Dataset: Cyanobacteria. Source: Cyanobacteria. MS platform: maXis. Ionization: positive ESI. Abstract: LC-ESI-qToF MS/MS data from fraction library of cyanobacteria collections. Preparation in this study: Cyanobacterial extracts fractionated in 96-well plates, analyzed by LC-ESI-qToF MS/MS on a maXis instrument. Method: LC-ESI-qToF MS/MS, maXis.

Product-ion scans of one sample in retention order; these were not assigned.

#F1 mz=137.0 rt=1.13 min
peak 63.2 81
peak 87.6 76
peak 89.0 69
peak 90.5 173
peak 91.0 69
peak 98.0 79
peak 98.0 614
peak 98.5 105
peak 99.0 144
peak 99.5 398
peak 100.0 64
peak 107.0 999
peak 108.0 88
peak 108.0 82
peak 108.5 204
peak 108.5 64
peak 109.0 76
peak 116.0 969
peak 116.5 60
peak 117.0 75
peak 120.0 64
peak 124.0 84
peak 124.5 69
peak 125.0 216
peak 127.5 216
peak 129.0 73
peak 135.0 114
peak 137.0 75

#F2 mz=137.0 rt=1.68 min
peak 78.4 82
peak 87.5 73
peak 90.5 270
peak 91.1 68
peak 98.0 665
peak 98.5 85
peak 99.5 251
peak 100.0 105
peak 101.0 87
peak 105.8 95
peak 107.0 924
peak 107.5 65
peak 108.0 85
peak 108.5 248
peak 114.5 70
peak 116.0 999
peak 117.0 81
peak 117.5 82
peak 118.0 82
peak 119.0 78
peak 127.0 79
peak 127.5 65
peak 131.5 73
peak 134.0 90
peak 134.9 74
peak 135.0 119
peak 135.1 74
peak 137.1 101

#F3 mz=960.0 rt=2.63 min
peak 133.0 67
peak 477.9 68
peak 569.8 88
peak 623.7 57
peak 724.2 85
peak 745.7 56
peak 782.9 59
peak 794.7 63
peak 801.7 57
peak 802.7 62
peak 805.4 59
peak 812.3 68
peak 818.9 57
peak 821.7 56
peak 851.0 54
peak 852.7 71
peak 871.7 54
peak 876.7 62
peak 880.8 59
peak 926.7 67
peak 960.0 999
peak 960.2 40

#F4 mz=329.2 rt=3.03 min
peak 76.1 102
peak 135.1 74
peak 154.0 70
peak 170.1 67
peak 181.0 74
peak 219.1 70
peak 225.0 70
peak 233.2 67
peak 245.0 71
peak 251.2 81
peak 263.2 74
peak 279.2 72
peak 281.1 86
peak 287.0 71
peak 288.0 93
peak 290.1 72
peak 290.9 72
peak 297.2 77
peak 302.6 68
peak 307.7 68
peak 312.9 71
peak 317.4 77
peak 321.0 71
peak 327.2 107
peak 329.1 90
peak 329.2 999
peak 329.2 80
peak 329.3 71

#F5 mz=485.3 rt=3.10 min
peak 201.1 489
peak 213.1 999
peak 214.1 565
peak 215.1 489
peak 217.0 565
peak 219.1 467
peak 242.2 521
peak 273.6 521
peak 276.6 565
peak 304.2 521
peak 306.2 489
peak 309.2 478
peak 310.2 456
peak 360.7 478
peak 373.2 467
peak 381.3 521
peak 391.8 543
peak 395.0 510
peak 397.6 608
peak 401.9 500
peak 413.3 467
peak 433.7 684
peak 441.9 630
peak 461.2 597
peak 464.3 467
peak 466.3 565
peak 470.3 739
peak 485.3 597

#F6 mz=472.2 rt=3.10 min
peak 153.1 87
peak 171.1 86
peak 235.1 83
peak 260.9 84
peak 263.2 84
peak 290.1 81
peak 314.6 84
peak 319.2 148
peak 333.2 299
peak 334.2 153
peak 342.2 81
peak 346.2 86
peak 353.4 83
peak 375.2 81
peak 377.2 107
peak 391.2 110
peak 398.0 89
peak 399.5 92
peak 408.2 99
peak 418.3 83
peak 424.2 83
peak 430.2 205
peak 431.2 235
peak 453.2 94
peak 454.3 103
peak 455.1 87
peak 461.7 97
peak 472.2 999

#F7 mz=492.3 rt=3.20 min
peak 54.9 54
peak 145.1 61
peak 153.1 58
peak 212.1 57
peak 251.2 59
peak 263.1 53
peak 275.2 58
peak 288.9 54
peak 309.9 63
peak 334.9 57
peak 342.6 55
peak 346.2 231
peak 347.2 187
peak 348.2 72
peak 359.7 60
peak 370.0 59
peak 376.9 54
peak 383.9 58
peak 395.9 65
peak 400.6 61
peak 416.9 55
peak 424.9 60
peak 473.9 61
peak 489.3 99
peak 490.3 94
peak 490.3 71
peak 492.2 55
peak 492.3 999

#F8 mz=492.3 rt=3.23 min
peak 139.1 25
peak 187.1 26
peak 207.1 34
peak 233.1 25
peak 253.9 24
peak 259.1 26
peak 260.1 39
peak 265.2 25
peak 271.1 29
peak 279.2 29
peak 288.9 38
peak 290.9 24
peak 291.1 27
peak 302.2 25
peak 346.2 274
peak 347.2 48
peak 348.2 36
peak 356.9 25
peak 365.4 25
peak 381.9 27
peak 444.2 30
peak 484.2 26
peak 488.6 24
peak 489.3 50
peak 490.4 26
peak 492.2 32
peak 492.3 999
peak 492.4 39

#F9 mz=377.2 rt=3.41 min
peak 67.2 31
peak 91.8 28
peak 133.1 30
peak 135.1 31
peak 143.1 33
peak 151.1 30
peak 152.1 28
peak 209.1 33
peak 221.0 30
peak 246.2 33
peak 252.5 31
peak 263.1 33
peak 291.2 28
peak 293.1 30
peak 296.6 28
peak 301.1 32
peak 301.1 36
peak 305.9 28
peak 309.9 29
peak 313.2 29
peak 316.1 30
peak 333.4 33
peak 339.2 41
peak 356.9 33
peak 357.2 33
peak 375.2 167
peak 375.3 30
peak 377.2 999

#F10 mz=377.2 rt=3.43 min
peak 64.4 50
peak 85.8 63
peak 131.7 58
peak 199.1 50
peak 203.1 54
peak 211.6 76
peak 216.9 54
peak 219.9 62
peak 231.4 57
peak 234.1 51
peak 236.1 68
peak 247.1 55
peak 283.1 51
peak 299.1 51
peak 301.2 51
peak 302.1 50
peak 303.2 51
peak 304.8 68
peak 305.1 50
peak 307.9 57
peak 335.9 58
peak 337.0 60
peak 337.9 56
peak 340.2 58
peak 349.0 56
peak 374.7 52
peak 375.2 660
peak 377.2 999

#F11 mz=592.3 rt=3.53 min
peak 185.0 83
peak 187.1 78
peak 217.9 75
peak 249.1 62
peak 253.9 69
peak 301.2 63
peak 313.9 75
peak 334.8 83
peak 336.2 93
peak 352.2 62
peak 409.2 68
peak 418.7 66
peak 432.2 70
peak 441.0 65
peak 450.8 95
peak 456.3 75
peak 478.8 101
peak 485.3 75
peak 489.3 63
peak 497.3 88
peak 501.9 69
peak 511.0 63
peak 526.3 63
peak 527.8 70
peak 531.3 63
peak 555.1 92
peak 590.3 73
peak 592.3 999

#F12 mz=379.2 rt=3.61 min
peak 65.5 72
peak 111.0 61
peak 113.8 61
peak 195.6 61
peak 197.0 75
peak 221.1 63
peak 222.9 63
peak 235.1 67
peak 243.9 70
peak 247.0 71
peak 261.0 67
peak 270.1 61
peak 282.0 60
peak 289.9 63
peak 294.9 60
peak 296.1 71
peak 300.1 60
peak 316.4 67
peak 320.6 71
peak 331.9 72
peak 332.2 78
peak 332.9 74
peak 339.9 74
peak 341.2 67
peak 377.2 210
peak 377.3 72
peak 379.2 89
peak 379.2 999

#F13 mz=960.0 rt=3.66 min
peak 151.1 70
peak 165.9 67
peak 301.2 67
peak 428.2 62
peak 474.8 66
peak 506.8 94
peak 507.3 81
peak 584.1 81
peak 593.4 70
peak 681.2 81
peak 692.8 66
peak 711.3 64
peak 731.2 67
peak 753.7 85
peak 800.8 95
peak 812.7 69
peak 828.8 79
peak 838.9 67
peak 859.2 79
peak 870.7 76
peak 873.8 67
peak 876.1 66
peak 891.6 82
peak 891.7 72
peak 895.9 72
peak 906.1 63
peak 956.4 64
peak 960.0 999

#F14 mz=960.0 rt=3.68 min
peak 259.1 93
peak 260.1 63
peak 293.2 62
peak 300.2 62
peak 302.9 59
peak 327.2 59
peak 349.1 69
peak 353.2 74
peak 379.2 65
peak 507.3 63
peak 673.3 60
peak 684.1 59
peak 695.3 59
peak 714.4 63
peak 783.7 60
peak 787.3 62
peak 792.7 65
peak 799.6 65
peak 822.7 58
peak 854.3 74
peak 854.8 59
peak 855.7 68
peak 859.2 58
peak 869.2 58
peak 882.6 66
peak 899.6 66
peak 900.4 71
peak 960.0 999

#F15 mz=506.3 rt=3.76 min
peak 108.0 71
peak 133.0 55
peak 151.7 56
peak 165.9 52
peak 243.1 54
peak 244.2 72
peak 257.1 73
peak 300.2 63
peak 312.9 62
peak 317.2 60
peak 366.9 65
peak 380.2 72
peak 396.8 56
peak 404.0 60
peak 410.2 62
peak 413.2 60
peak 420.5 60
peak 425.2 54
peak 445.2 58
peak 461.5 55
peak 466.9 61
peak 471.6 58
peak 473.2 56
peak 483.9 56
peak 502.8 55
peak 503.2 73
peak 504.2 96
peak 506.3 999

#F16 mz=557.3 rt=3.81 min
peak 131.1 73
peak 162.1 68
peak 235.8 80
peak 239.2 73
peak 252.1 68
peak 320.9 68
peak 343.8 64
peak 367.2 70
peak 384.9 70
peak 390.9 83
peak 419.8 83
peak 423.0 80
peak 439.2 76
peak 446.9 85
peak 453.0 71
peak 476.2 105
peak 482.2 81
peak 484.1 73
peak 489.8 73
peak 498.3 181
peak 499.3 137
peak 536.9 80
peak 537.6 66
peak 540.0 113
peak 542.3 71
peak 555.3 77
peak 557.3 999
peak 557.4 66

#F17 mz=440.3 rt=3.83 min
peak 137.0 61
peak 140.1 52
peak 224.0 54
peak 233.1 47
peak 258.3 50
peak 282.1 50
peak 282.9 47
peak 300.9 84
peak 305.1 58
peak 318.0 58
peak 321.2 51
peak 338.4 50
peak 344.0 61
peak 349.4 63
peak 351.2 54
peak 357.2 54
peak 365.4 51
peak 375.8 56
peak 379.2 51
peak 398.1 53
peak 421.8 56
peak 432.8 50
peak 436.2 60
peak 437.2 383
peak 437.3 58
peak 438.2 186
peak 440.2 51
peak 440.3 999

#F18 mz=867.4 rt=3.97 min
peak 138.8 50
peak 176.1 55
peak 292.2 53
peak 316.2 72
peak 331.9 75
peak 392.2 53
peak 408.1 61
peak 416.2 58
peak 437.2 142
peak 453.2 999
peak 454.2 361
peak 455.2 129
peak 456.2 50
peak 456.2 55
peak 456.3 75
peak 475.3 50
peak 601.0 58
peak 661.9 62
peak 671.9 53
peak 720.2 58
peak 726.0 50
peak 744.3 51
peak 788.8 62
peak 791.3 60
peak 804.8 61
peak 819.7 54

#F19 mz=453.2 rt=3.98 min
peak 45.1 45
peak 144.3 48
peak 146.4 53
peak 173.0 43
peak 203.0 44
peak 213.6 51
peak 243.1 41
peak 246.2 61
peak 273.8 63
peak 275.2 42
peak 279.2 45
peak 301.0 59
peak 313.6 45
peak 317.0 45
peak 337.9 43
peak 355.1 45
peak 362.0 65
peak 372.5 48
peak 390.3 46
peak 393.2 50
peak 401.3 65
peak 405.9 42
peak 422.3 42
peak 426.5 75
peak 430.9 56
peak 450.2 44
peak 450.3 46
peak 453.2 999

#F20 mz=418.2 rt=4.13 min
peak 52.2 90
peak 119.1 160
peak 143.1 93
peak 149.0 137
peak 225.9 99
peak 252.9 88
peak 265.2 95
peak 306.2 99
peak 306.9 90
peak 315.2 92
peak 317.6 92
peak 318.1 107
peak 321.4 103
peak 332.5 95
peak 337.1 93
peak 338.0 120
peak 346.2 90
peak 347.4 90
peak 356.8 93
peak 367.5 114
peak 370.9 130
peak 377.8 103
peak 381.1 92
peak 389.3 97
peak 390.9 93
peak 399.4 97
peak 403.2 88
peak 418.2 999

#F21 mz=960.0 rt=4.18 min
peak 117.2 52
peak 313.1 54
peak 317.1 53
peak 456.0 54
peak 707.0 49
peak 751.7 66
peak 796.7 59
peak 801.7 52
peak 810.1 67
peak 816.7 59
peak 826.2 54
peak 833.0 50
peak 836.2 76
peak 843.2 62
peak 852.2 49
peak 876.7 55
peak 878.2 52
peak 884.3 59
peak 885.0 64
peak 902.2 68
peak 906.6 54
peak 911.2 62
peak 913.0 53
peak 918.9 79
peak 928.9 53
peak 937.0 53
peak 957.1 54
peak 960.0 999

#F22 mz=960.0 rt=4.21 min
peak 163.1 101
peak 233.0 80
peak 244.8 102
peak 278.2 62
peak 439.2 72
peak 550.3 62
peak 652.0 83
peak 657.6 82
peak 660.6 94
peak 662.8 69
peak 761.1 64
peak 774.9 62
peak 775.3 62
peak 785.0 78
peak 808.7 66
peak 809.2 72
peak 841.4 66
peak 841.7 98
peak 841.8 99
peak 842.2 77
peak 843.3 66
peak 871.9 69
peak 875.0 80
peak 877.6 67
peak 898.2 64
peak 899.2 82
peak 947.5 123
peak 960.0 999

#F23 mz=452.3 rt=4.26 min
peak 167.0 72
peak 181.5 73
peak 209.2 75
peak 221.2 72
peak 229.0 67
peak 270.9 82
peak 270.9 77
peak 290.9 79
peak 322.2 72
peak 340.0 72
peak 359.4 79
peak 360.0 77
peak 362.9 70
peak 386.4 72
peak 388.1 79
peak 390.3 66
peak 390.9 70
peak 394.0 92
peak 397.9 70
peak 404.9 66
peak 408.3 72
peak 414.9 67
peak 426.3 72
peak 449.2 149
peak 449.3 96
peak 450.2 234
peak 450.3 90
peak 452.3 999

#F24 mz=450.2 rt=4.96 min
peak 171.1 65
peak 176.0 89
peak 187.8 102
peak 225.0 58
peak 236.4 79
peak 283.2 64
peak 296.2 65
peak 328.3 76
peak 329.1 64
peak 332.9 66
peak 346.2 76
peak 349.3 59
peak 351.3 113
peak 352.9 61
peak 357.9 81
peak 364.8 68
peak 369.2 61
peak 370.4 66
peak 387.2 58
peak 388.9 78
peak 390.9 66
peak 390.9 66
peak 397.9 65
peak 404.9 65
peak 414.3 71
peak 420.2 61
peak 424.3 188
peak 450.2 999

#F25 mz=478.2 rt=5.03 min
peak 76.9 38
peak 129.0 36
peak 153.0 39
peak 220.2 48
peak 246.9 53
peak 249.2 37
peak 267.0 37
peak 300.9 39
peak 316.1 45
peak 316.3 51
peak 359.2 37
peak 384.9 37
peak 394.2 38
peak 396.3 37
peak 400.8 36
peak 412.9 40
peak 415.9 43
peak 425.3 37
peak 426.9 36
peak 442.1 42
peak 455.0 43
peak 460.4 37
peak 473.5 36
peak 475.3 69
peak 475.6 42
peak 478.2 999
peak 478.4 42
peak 478.6 37

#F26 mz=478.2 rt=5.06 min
peak 169.0 8
peak 185.1 7
peak 203.2 10
peak 223.9 9
peak 263.1 7
peak 294.7 8
peak 317.3 8
peak 335.0 7
peak 340.1 7
peak 358.4 8
peak 362.9 8
peak 366.9 7
peak 368.8 7
peak 375.5 8
peak 395.2 8
peak 408.3 7
peak 409.4 11
peak 422.2 8
peak 433.3 7
peak 435.3 7
peak 436.8 7
peak 443.3 8
peak 455.4 8
peak 458.3 8
peak 465.2 7
peak 476.3 10
peak 478.1 12
peak 478.2 999

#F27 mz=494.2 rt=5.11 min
peak 145.1 87
peak 193.1 79
peak 217.0 67
peak 288.9 154
peak 330.1 66
peak 338.8 81
peak 350.9 134
peak 356.9 67
peak 359.2 69
peak 381.9 79
peak 382.9 67
peak 388.9 73
peak 390.5 87
peak 402.4 72
peak 403.1 67
peak 405.9 72
peak 406.8 75
peak 406.9 70
peak 415.2 67
peak 419.2 65
peak 421.1 72
peak 425.9 69
peak 430.8 76
peak 446.1 72
peak 452.5 82
peak 492.3 107
peak 494.2 999
peak 494.4 79

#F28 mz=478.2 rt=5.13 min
peak 478.2 999

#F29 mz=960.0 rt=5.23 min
peak 135.1 100
peak 335.2 94
peak 468.2 79
peak 481.2 71
peak 519.8 71
peak 554.1 90
peak 564.8 69
peak 724.4 88
peak 757.1 71
peak 790.7 86
peak 817.6 75
peak 821.7 69
peak 826.3 71
peak 833.7 98
peak 846.3 90
peak 847.8 69
peak 860.1 77
peak 867.4 96
peak 868.8 81
peak 880.0 73
peak 884.8 73
peak 890.7 90
peak 897.2 115
peak 902.2 103
peak 903.2 79
peak 918.8 75
peak 926.7 113
peak 960.0 999

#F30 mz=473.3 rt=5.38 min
peak 135.1 74
peak 138.1 74
peak 168.0 73
peak 192.6 87
peak 201.0 71
peak 219.9 71
peak 233.2 74
peak 247.1 74
peak 253.2 81
peak 262.1 73
peak 295.0 78
peak 323.6 80
peak 326.6 74
peak 348.2 80
peak 351.4 71
peak 360.9 118
peak 363.2 74
peak 369.4 85
peak 379.5 97
peak 388.9 71
peak 391.2 73
peak 397.2 95
peak 405.3 83
peak 407.8 87
peak 414.9 74
peak 435.3 81
peak 471.3 346
peak 473.3 999

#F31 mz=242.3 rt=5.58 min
peak 64.6 61
peak 107.0 62
peak 108.0 60
peak 109.5 61
peak 118.9 60
peak 130.1 62
peak 145.0 60
peak 150.9 68
peak 152.0 60
peak 156.9 65
peak 159.9 77
peak 162.0 66
peak 163.0 137
peak 168.8 79
peak 178.6 73
peak 185.8 62
peak 191.6 75
peak 195.1 79
peak 200.6 64
peak 200.7 61
peak 205.7 62
peak 209.0 71
peak 212.9 83
peak 221.0 69
peak 231.5 68
peak 236.9 76
peak 239.7 76
peak 242.3 999

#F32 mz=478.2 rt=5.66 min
peak 190.1 50
peak 215.6 57
peak 244.1 66
peak 255.9 47
peak 272.9 46
peak 286.2 45
peak 288.3 60
peak 291.1 46
peak 303.8 59
peak 356.8 49
peak 362.9 55
peak 365.2 64
peak 374.8 50
peak 386.4 59
peak 391.3 55
peak 391.8 58
peak 401.2 45
peak 415.9 47
peak 416.0 53
peak 419.0 67
peak 420.8 54
peak 427.1 50
peak 430.9 50
peak 442.5 49
peak 475.3 67
peak 475.3 46
peak 475.3 80
peak 478.2 999

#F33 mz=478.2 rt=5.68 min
peak 188.6 65
peak 194.1 60
peak 210.0 45
peak 263.1 65
peak 286.2 45
peak 353.7 59
peak 367.9 48
peak 370.9 45
peak 371.0 43
peak 371.7 53
peak 384.5 50
peak 386.8 52
peak 393.0 49
peak 399.1 44
peak 414.0 44
peak 418.1 56
peak 428.2 47
peak 432.9 45
peak 440.3 49
peak 444.0 44
peak 453.0 58
peak 455.7 61
peak 475.3 81
peak 476.2 51
peak 476.3 63
peak 476.3 79
peak 478.2 999
peak 478.3 59

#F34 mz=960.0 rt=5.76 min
peak 197.5 89
peak 425.4 73
peak 687.3 70
peak 721.0 54
peak 733.0 50
peak 744.2 63
peak 784.8 60
peak 796.9 51
peak 801.1 56
peak 818.2 60
peak 837.4 60
peak 842.6 51
peak 844.7 53
peak 846.4 65
peak 848.9 50
peak 850.1 60
peak 870.5 53
peak 871.9 53
peak 872.7 51
peak 875.7 59
peak 886.8 65
peak 888.4 55
peak 889.8 63
peak 890.0 54
peak 892.8 61
peak 901.7 58
peak 960.0 999
peak 960.1 106

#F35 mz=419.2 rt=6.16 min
peak 127.1 82
peak 132.3 92
peak 149.0 119
peak 154.6 90
peak 190.6 95
peak 221.1 121
peak 228.2 84
peak 242.9 99
peak 246.4 90
peak 280.2 84
peak 293.1 113
peak 303.1 84
peak 306.2 92
peak 308.9 127
peak 329.1 115
peak 343.0 93
peak 350.9 152
peak 361.6 93
peak 369.0 86
peak 372.2 90
peak 373.0 88
peak 375.2 90
peak 389.9 95
peak 397.1 103
peak 410.7 113
peak 417.3 117
peak 419.2 999
peak 419.3 290

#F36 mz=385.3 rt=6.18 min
peak 56.0 105
peak 73.4 96
peak 149.0 94
peak 161.9 84
peak 175.1 77
peak 190.2 80
peak 205.1 90
peak 227.9 71
peak 236.6 86
peak 238.0 82
peak 247.2 80
peak 257.1 98
peak 263.9 94
peak 272.4 84
peak 290.2 90
peak 300.2 77
peak 307.3 77
peak 315.8 84
peak 327.2 75
peak 335.0 78
peak 341.1 78
peak 345.1 78
peak 347.9 134
peak 356.6 94
peak 383.3 136
peak 385.2 132
peak 385.3 999
peak 385.4 100

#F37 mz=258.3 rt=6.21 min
peak 111.1 70
peak 117.0 68
peak 136.9 71
peak 143.1 67
peak 149.1 89
peak 158.5 82
peak 174.0 67
peak 179.0 74
peak 180.0 67
peak 184.1 71
peak 190.9 107
peak 190.9 77
peak 192.5 70
peak 207.2 79
peak 208.2 70
peak 208.2 124
peak 214.9 70
peak 216.1 67
peak 216.9 89
peak 227.2 86
peak 234.9 76
peak 238.4 67
peak 239.1 76
peak 251.5 71
peak 255.0 94
peak 256.3 216
peak 256.3 165
peak 258.3 999

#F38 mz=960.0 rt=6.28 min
peak 229.2 70
peak 476.4 93
peak 515.1 70
peak 537.3 76
peak 581.3 73
peak 758.7 71
peak 766.8 76
peak 773.3 70
peak 784.2 78
peak 792.7 83
peak 794.2 93
peak 802.7 100
peak 819.1 73
peak 828.7 76
peak 839.0 70
peak 839.7 83
peak 858.2 83
peak 862.1 71
peak 877.3 83
peak 879.2 70
peak 887.2 85
peak 889.9 88
peak 908.8 75
peak 914.5 73
peak 959.8 73
peak 960.0 999
peak 960.1 71
peak 960.3 82

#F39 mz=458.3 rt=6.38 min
peak 149.1 76
peak 188.1 103
peak 219.1 101
peak 237.6 115
peak 259.2 73
peak 262.2 186
peak 262.6 85
peak 273.0 67
peak 303.1 89
peak 303.2 75
peak 315.1 99
peak 315.2 71
peak 341.2 78
peak 345.2 87
peak 351.2 78
peak 364.2 73
peak 371.9 80
peak 391.2 75
peak 397.9 66
peak 398.9 90
peak 414.3 89
peak 418.1 82
peak 426.0 76
peak 438.3 71
peak 458.2 80
peak 458.3 108
peak 458.3 999
peak 458.5 94

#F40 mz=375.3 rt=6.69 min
peak 89.2 43
peak 109.1 44
peak 115.4 41
peak 130.0 37
peak 133.1 70
peak 159.0 42
peak 195.1 293
peak 231.1 41
peak 233.9 43
peak 240.9 40
peak 241.0 46
peak 241.1 39
peak 263.1 81
peak 265.2 44
peak 275.1 52
peak 276.9 39
peak 304.9 39
peak 316.4 42
peak 332.9 77
peak 334.8 42
peak 344.6 40
peak 346.5 47
peak 350.9 47
peak 351.1 49
peak 354.4 44
peak 354.9 49
peak 368.2 53
peak 375.3 999

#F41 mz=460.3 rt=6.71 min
peak 133.0 62
peak 134.1 51
peak 159.0 54
peak 207.0 57
peak 218.0 50
peak 249.7 54
peak 255.1 57
peak 262.2 51
peak 280.9 50
peak 300.2 60
peak 321.2 54
peak 326.2 48
peak 334.1 57
peak 335.0 66
peak 341.1 65
peak 362.2 167
peak 363.2 51
peak 364.2 51
peak 365.2 56
peak 373.2 73
peak 396.8 48
peak 415.3 62
peak 425.4 60
peak 427.4 68
peak 429.1 74
peak 447.3 57
peak 458.4 59
peak 460.3 999

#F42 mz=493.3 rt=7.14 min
peak 55.6 18
peak 199.1 21
peak 200.1 21
peak 254.1 51
peak 288.4 17
peak 288.9 74
peak 297.2 20
peak 315.3 22
peak 341.2 49
peak 342.2 40
peak 349.2 19
peak 359.2 18
peak 367.2 19
peak 376.2 19
peak 393.2 57
peak 393.2 24
peak 395.5 17
peak 398.4 17
peak 400.0 21
peak 410.1 22
peak 412.7 26
peak 417.3 24
peak 418.9 24
peak 426.3 18
peak 475.3 146
peak 476.3 38
peak 493.3 999
peak 493.5 17

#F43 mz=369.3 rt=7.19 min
peak 141.8 43
peak 144.6 34
peak 152.4 36
peak 179.1 38
peak 193.1 59
peak 250.9 37
peak 258.9 37
peak 270.6 48
peak 273.2 35
peak 277.0 53
peak 291.9 44
peak 296.4 48
peak 299.0 55
peak 301.0 42
peak 311.2 38
peak 320.9 42
peak 321.9 43
peak 323.2 35
peak 330.1 40
peak 333.5 43
peak 342.2 40
peak 367.1 54
peak 367.2 39
peak 367.3 64
peak 369.2 37
peak 369.3 41
peak 369.3 999
peak 369.3 39

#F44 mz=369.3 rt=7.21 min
peak 108.0 54
peak 121.1 53
peak 127.0 66
peak 179.1 55
peak 210.1 52
peak 235.1 55
peak 242.5 58
peak 258.3 60
peak 258.9 55
peak 268.2 51
peak 275.8 69
peak 278.2 52
peak 280.0 54
peak 290.1 52
peak 309.2 55
peak 325.4 64
peak 329.1 55
peak 329.9 68
peak 338.6 66
peak 342.2 55
peak 346.9 52
peak 364.0 81
peak 367.1 58
peak 367.3 109
peak 367.5 63
peak 369.3 118
peak 369.3 999
peak 369.4 81

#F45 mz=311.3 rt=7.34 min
peak 68.2 49
peak 105.1 61
peak 105.8 45
peak 198.6 61
peak 211.1 63
peak 214.1 45
peak 227.2 50
peak 230.6 48
peak 230.9 43
peak 231.1 48
peak 232.4 61
peak 236.2 45
peak 246.6 70
peak 253.8 48
peak 257.0 66
peak 258.7 61
peak 261.6 53
peak 266.0 75
peak 286.6 56
peak 304.9 53
peak 309.1 50
peak 309.1 88
peak 309.2 110
peak 309.2 75
peak 309.3 45
peak 310.9 53
peak 311.2 54
peak 311.3 999

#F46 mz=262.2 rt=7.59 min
peak 92.4 46
peak 118.2 39
peak 130.2 47
peak 135.1 44
peak 140.2 42
peak 174.0 52
peak 176.9 39
peak 177.0 42
peak 184.0 41
peak 190.0 42
peak 203.6 53
peak 218.9 47
peak 219.1 50
peak 219.9 40
peak 220.9 46
peak 222.3 41
peak 223.0 50
peak 236.9 47
peak 242.4 47
peak 247.8 46
peak 250.7 56
peak 250.9 41
peak 251.2 51
peak 260.2 45
peak 262.0 46
peak 262.1 64
peak 262.2 999
peak 262.2 40

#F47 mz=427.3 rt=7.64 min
peak 100.3 63
peak 138.9 52
peak 159.0 57
peak 182.5 57
peak 211.1 67
peak 220.6 62
peak 227.0 55
peak 253.2 61
peak 263.8 59
peak 274.7 47
peak 288.9 97
peak 292.9 55
peak 342.7 50
peak 345.1 58
peak 355.9 65
peak 359.2 47
peak 379.1 47
peak 385.2 65
peak 416.2 48
peak 418.9 54
peak 424.2 52
peak 424.3 52
peak 425.3 40
peak 427.2 63
peak 427.3 999
peak 427.5 47
peak 427.7 57

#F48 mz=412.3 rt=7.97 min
peak 130.1 70
peak 152.1 73
peak 181.1 66
peak 190.9 55
peak 197.1 55
peak 212.1 58
peak 235.1 58
peak 241.1 64
peak 242.1 64
peak 251.2 61
peak 251.2 61
peak 273.1 57
peak 301.1 62
peak 325.9 76
peak 350.5 70
peak 352.3 62
peak 364.9 58
peak 364.9 57
peak 371.0 73
peak 376.3 999
peak 377.3 147
peak 380.2 59
peak 383.5 73
peak 390.9 59
peak 397.4 55
peak 410.8 69
peak 412.3 242
peak 412.7 81

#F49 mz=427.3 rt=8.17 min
peak 101.0 51
peak 117.1 48
peak 121.9 50
peak 159.0 39
peak 171.1 42
peak 209.2 43
peak 212.1 42
peak 217.0 45
peak 227.0 180
peak 235.6 66
peak 264.1 60
peak 288.9 117
peak 311.1 41
peak 336.9 41
peak 338.4 41
peak 344.7 42
peak 344.9 67
peak 347.0 47
peak 359.4 55
peak 365.6 42
peak 382.0 40
peak 386.9 42
peak 396.1 40
peak 402.9 46
peak 425.3 40
peak 427.3 457
peak 427.3 999
peak 427.4 40

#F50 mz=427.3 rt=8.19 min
peak 46.8 44
peak 76.0 45
peak 101.0 42
peak 142.1 66
peak 157.1 44
peak 159.0 82
peak 169.6 52
peak 214.9 44
peak 220.9 44
peak 223.1 42
peak 227.0 71
peak 229.9 45
peak 233.1 65
peak 240.9 47
peak 272.6 53
peak 288.9 170
peak 289.9 48
peak 313.9 42
peak 328.9 48
peak 354.9 52
peak 357.0 44
peak 377.2 55
peak 395.7 42
peak 397.2 56
peak 402.5 46
peak 421.8 47
peak 427.3 438
peak 427.3 999

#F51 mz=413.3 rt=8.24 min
peak 150.0 69
peak 159.0 68
peak 159.1 55
peak 197.4 74
peak 199.6 51
peak 211.0 51
peak 255.0 60
peak 278.9 55
peak 288.9 96
peak 295.2 51
peak 301.8 69
peak 304.3 146
peak 304.8 51
peak 305.3 99
peak 337.8 64
peak 357.2 52
peak 357.8 60
peak 360.8 57
peak 367.9 56
peak 371.2 65
peak 376.3 81
peak 383.9 57
peak 388.9 53
peak 395.3 53
peak 410.3 79
peak 411.2 51
peak 411.4 76
peak 413.3 999
